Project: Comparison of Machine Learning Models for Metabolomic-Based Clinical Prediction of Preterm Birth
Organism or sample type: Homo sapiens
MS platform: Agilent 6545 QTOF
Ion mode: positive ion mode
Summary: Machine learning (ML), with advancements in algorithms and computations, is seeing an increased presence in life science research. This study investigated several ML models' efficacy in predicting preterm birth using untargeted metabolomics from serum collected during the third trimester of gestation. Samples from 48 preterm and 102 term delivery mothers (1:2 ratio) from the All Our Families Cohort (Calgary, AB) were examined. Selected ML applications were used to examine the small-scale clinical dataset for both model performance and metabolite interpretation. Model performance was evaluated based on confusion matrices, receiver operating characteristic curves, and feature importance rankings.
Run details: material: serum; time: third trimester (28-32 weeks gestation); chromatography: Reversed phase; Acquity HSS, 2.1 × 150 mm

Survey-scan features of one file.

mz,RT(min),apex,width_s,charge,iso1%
941.544,4.86,1.3e3,13,2,99
483.776,4.86,9.0e2,14,2,49
691.412,4.86,8.9e2,21,1,61
347.159,4.86,7.9e2,3,-,-
352.164,4.86,5.4e3,3,1,20
957.571,4.86,2.5e3,16,1,55
461.292,4.86,1.1e3,12,2,72
753.937,4.86,9.3e2,11,2,100
229.104,4.88,5.6e3,6,1,9
317.156,4.88,3.0e3,10,-,-
372.224,4.88,1.8e3,3,1,20
809.972,4.89,8.7e2,12,-,-
227.088,4.89,8.3e2,15,-,-
315.136,4.89,1.5e3,4,-,-
140.107,4.89,1.3e3,4,-,-
583.350,4.89,9.3e2,15,-,-
162.089,4.89,8.5e2,3,-,-
997.077,4.89,8.2e2,11,-,-
254.138,4.89,7.8e2,8,-,-
182.190,4.90,1.4e3,4,-,-
899.532,4.90,1.2e3,13,-,-
809.471,4.90,9.3e2,13,-,-
239.125,4.91,5.1e3,4,1,14
217.154,4.91,3.0e3,6,1,15
483.287,4.91,1.5e3,3,1,27
997.579,4.91,1.2e3,12,1,46
703.412,4.91,1.0e3,11,1,59
516.826,4.91,9.9e2,13,2,64
865.505,4.91,8.5e2,12,-,-
539.310,4.91,1.7e3,10,-,-
342.247,4.91,1.2e3,6,-,-
971.371,4.91,1.0e3,4,1,46
636.370,4.91,8.1e2,19,-,-
268.151,4.92,5.4e3,3,1,16
227.125,4.92,1.9e3,5,-,-
297.094,4.92,7.6e2,4,-,-
199.094,4.93,3.8e3,3,1,8
594.343,4.93,2.0e3,15,2,74
706.414,4.93,9.7e2,17,-,-
649.876,4.93,2.0e3,15,-,-
486.188,4.93,1.1e3,4,-,-
657.371,4.93,9.0e2,3,1,50
900.528,4.93,8.8e2,22,-,-
340.177,4.94,1.8e3,3,2,36
238.143,4.94,1.0e3,3,-,-
279.180,4.94,1.7e3,3,-,-
638.884,4.94,7.5e2,16,-,-
109.064,4.95,2.0e3,4,-,-
140.095,4.95,1.3e3,3,-,-
178.086,4.95,1.3e3,4,-,-
345.187,4.95,1.2e3,7,-,-
414.200,4.95,1.1e3,3,1,28
650.379,4.95,1.8e3,14,1,26
132.080,4.95,7.6e2,3,-,-
191.115,4.96,1.5e3,3,-,-
572.359,4.96,8.3e2,15,2,69
183.101,4.96,2.3e3,3,-,-
169.086,4.96,2.1e3,4,-,-
435.218,4.96,1.6e3,6,-,-
920.537,4.96,8.2e2,15,2,88
639.386,4.96,7.3e2,16,-,-
465.265,4.98,4.3e3,5,-,-
705.412,4.98,2.2e3,15,-,-
263.124,4.98,1.3e3,4,-,-
460.309,4.98,9.0e2,6,-,-
165.090,4.98,1.3e3,8,-,-
213.146,4.98,9.6e2,3,-,-
207.062,4.98,7.3e2,4,-,-
211.131,4.99,1.7e3,4,-,-
179.064,4.99,5.5e3,4,1,10
814.481,4.99,8.5e2,13,1,74
466.269,4.99,8.3e2,5,-,-
207.099,5.00,4.4e3,6,1,12
705.912,5.00,1.8e3,13,-,-
271.078,5.00,1.6e3,4,-,-
196.094,5.00,1.3e3,4,-,-
712.417,5.00,8.4e2,17,2,75
976.572,5.00,7.6e2,11,2,60
760.945,5.00,2.0e3,14,2,102
817.481,5.00,1.2e3,15,-,-
221.114,5.01,3.2e3,8,1,16
204.104,5.01,2.2e3,4,-,-
231.122,5.01,2.1e3,4,-,-
164.556,5.01,1.1e3,4,2,30
175.073,5.01,1.9e3,4,-,-
372.224,5.01,1.1e3,3,-,-
761.947,5.02,1.0e3,12,2,68
767.951,5.02,7.6e2,14,2,105
873.513,5.02,7.5e2,21,-,-
816.479,5.02,2.2e3,14,-,-
359.712,5.03,7.8e2,3,2,47
111.080,5.04,3.0e3,4,-,-
362.189,5.04,2.1e3,4,2,26
188.128,5.04,7.5e2,6,-,-
239.089,5.04,2.7e3,7,-,-
235.093,5.04,2.7e3,4,1,13
279.119,5.04,2.2e3,4,-,-
816.980,5.04,1.9e3,13,-,-
171.101,5.04,1.1e3,6,-,-
257.098,5.04,9.5e2,4,-,-
221.077,5.04,7.7e2,4,-,-
361.182,5.05,3.3e3,8,-,-
181.083,5.05,2.4e3,4,-,-
95.085,5.05,7.7e2,4,-,-
114.091,5.05,1.8e3,4,-,-
386.273,5.06,2.0e3,8,-,-
219.098,5.06,8.8e2,5,-,-
872.012,5.06,1.7e3,14,2,120
199.094,5.07,5.1e3,3,1,11
984.082,5.07,1.1e3,13,-,-
188.070,5.07,9.9e2,4,-,-
928.048,5.08,1.8e3,13,1,28
244.107,5.08,1.3e3,3,-,-
479.244,5.08,1.2e3,6,1,26
401.177,5.08,9.8e2,4,-,-
359.166,5.09,1.1e3,6,-,-
177.088,5.09,3.7e3,3,-,-
155.106,5.09,7.8e2,4,-,-
509.291,5.10,2.7e3,5,1,20
212.059,5.10,2.2e3,6,-,-
927.547,5.10,1.9e3,15,1,64
879.018,5.10,7.8e2,15,2,92
251.184,5.10,4.8e3,5,1,13
124.557,5.10,2.7e3,6,-,-
279.082,5.10,9.5e2,3,-,-
823.485,5.10,8.5e2,15,2,78
335.136,5.11,3.5e3,5,1,14
104.044,5.11,1.8e3,6,-,-
384.203,5.11,1.4e3,3,2,36
287.145,5.11,2.3e3,13,-,-
145.070,5.11,2.2e3,8,-,-
153.090,5.11,1.8e3,10,-,-
983.080,5.11,1.3e3,13,2,129
233.115,5.11,1.1e3,7,-,-
389.213,5.11,8.0e2,8,-,-
189.088,5.12,5.0e3,3,1,10
253.104,5.12,1.9e3,8,1,15
213.146,5.12,7.6e2,3,-,-
207.062,5.13,2.0e3,3,1,17
934.550,5.14,7.4e2,15,2,100
483.292,5.14,1.2e3,4,1,28
594.359,5.15,8.5e2,4,1,40
990.586,5.15,7.9e2,13,-,-
167.070,5.15,9.2e2,3,-,-
269.098,5.17,3.9e3,3,1,12
157.133,5.17,7.7e2,4,-,-
247.093,5.18,1.1e3,7,-,-
291.111,5.19,4.7e3,11,1,13
406.214,5.19,1.6e3,4,2,26
131.085,5.19,1.3e3,3,-,-
240.120,5.20,3.8e3,4,-,-
267.994,5.20,8.6e2,7,-,-
164.104,5.20,3.2e3,3,1,12
430.299,5.20,1.9e3,7,-,-
224.125,5.20,1.1e3,4,-,-
313.125,5.20,8.0e2,4,-,-
224.185,5.20,7.9e2,11,-,-
267.156,5.21,3.6e3,4,1,14
405.208,5.21,3.2e3,7,-,-
232.984,5.21,1.9e3,8,-,-
553.317,5.21,1.4e3,5,1,30
279.156,5.21,8.2e2,9,-,-
188.083,5.21,1.1e3,4,-,-
150.090,5.22,2.4e3,12,1,12
135.044,5.22,1.6e3,3,-,-
107.512,5.22,9.4e2,3,-,-
167.106,5.23,2.5e3,3,-,-
202.143,5.23,7.7e2,4,-,-
173.080,5.24,2.4e3,4,-,-
455.187,5.24,1.7e3,2,1,25
208.130,5.24,1.6e3,5,-,-
131.106,5.24,1.0e3,8,-,-
148.543,5.24,1.0e3,3,-,-
123.057,5.25,2.6e3,11,-,-
403.192,5.25,1.4e3,4,-,-
234.133,5.25,1.2e3,4,-,-
243.119,5.26,2.9e3,5,1,13
283.114,5.26,2.6e3,5,1,18
130.123,5.26,1.9e3,4,-,-
728.748,5.26,1.4e3,4,2,74
731.757,5.27,1.2e3,4,2,77
725.743,5.27,1.2e3,4,2,62
428.229,5.27,7.6e2,3,2,53
736.733,5.27,9.2e2,5,-,-
739.739,5.27,7.9e2,4,-,-
386.240,5.28,1.1e3,4,1,27
321.130,5.29,3.2e3,7,1,17
353.119,5.30,3.7e3,3,1,14
295.150,5.30,1.3e3,17,-,-
210.146,5.30,9.8e2,3,-,-
497.307,5.30,8.0e2,7,-,-
227.088,5.30,2.4e3,4,-,-
383.202,5.30,1.3e3,5,-,-
237.109,5.31,2.9e3,6,-,-
597.343,5.31,8.6e2,5,-,-
329.156,5.32,9.2e2,10,-,-
287.125,5.33,1.5e3,4,1,32
327.140,5.33,9.9e2,8,-,-
186.148,5.33,1.4e3,4,-,-
227.162,5.34,8.7e2,6,-,-
